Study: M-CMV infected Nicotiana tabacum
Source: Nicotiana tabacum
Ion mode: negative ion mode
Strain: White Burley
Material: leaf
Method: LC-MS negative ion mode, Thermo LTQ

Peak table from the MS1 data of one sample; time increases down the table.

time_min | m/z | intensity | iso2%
5.05 | 277.2 | 9.7e3 | -
5.05 | 311.3 | 9.7e3 | -
5.05 | 309.3 | 8.1e3 | -
5.07 | 523.4 | 4.6e3 | -
5.08 | 483.2 | 4.7e3 | -
5.09 | 447.3 | 2.3e4 | 13
5.09 | 267.3 | 5.3e3 | -
5.10 | 335.2 | 5.9e3 | -
5.10 | 437.4 | 5.3e3 | -
5.11 | 365.3 | 1.2e4 | 24
5.12 | 269.3 | 9.1e3 | -
5.12 | 365.0 | 7.5e3 | -
5.12 | 321.3 | 7.3e3 | -
5.12 | 194.1 | 6.9e3 | 11
5.12 | 291.3 | 5.2e4 | -
5.13 | 293.3 | 1.1e5 | -
5.13 | 313.3 | 1.1e4 | -
5.14 | 315.4 | 1.1e4 | -
5.14 | 699.1 | 9.9e3 | 18
5.14 | 309.3 | 7.1e3 | -
5.15 | 277.2 | 1.3e4 | -
5.16 | 271.4 | 6.1e3 | -
5.16 | 607.1 | 1.5e4 | 6
5.16 | 249.3 | 4.9e3 | -
5.18 | 315.4 | 1.5e4 | -
5.20 | 263.3 | 1.3e4 | 20
5.20 | 593.2 | 1.3e4 | -
5.20 | 317.4 | 5.8e3 | -
5.21 | 321.3 | 6.6e4 | 8
5.21 | 295.4 | 3.1e4 | -
5.21 | 293.3 | 2.2e4 | -
5.21 | 635.1 | 2.1e4 | 11
5.21 | 413.0 | 1.1e4 | -
5.21 | 817.6 | 7.2e3 | -
5.21 | 456.9 | 1.9e4 | -
5.21 | 775.5 | 9.4e3 | 20
5.21 | 579.2 | 8.7e3 | -
5.21 | 277.3 | 7.3e3 | -
5.21 | 193.2 | 5.5e3 | -
5.22 | 633.1 | 2.3e4 | -
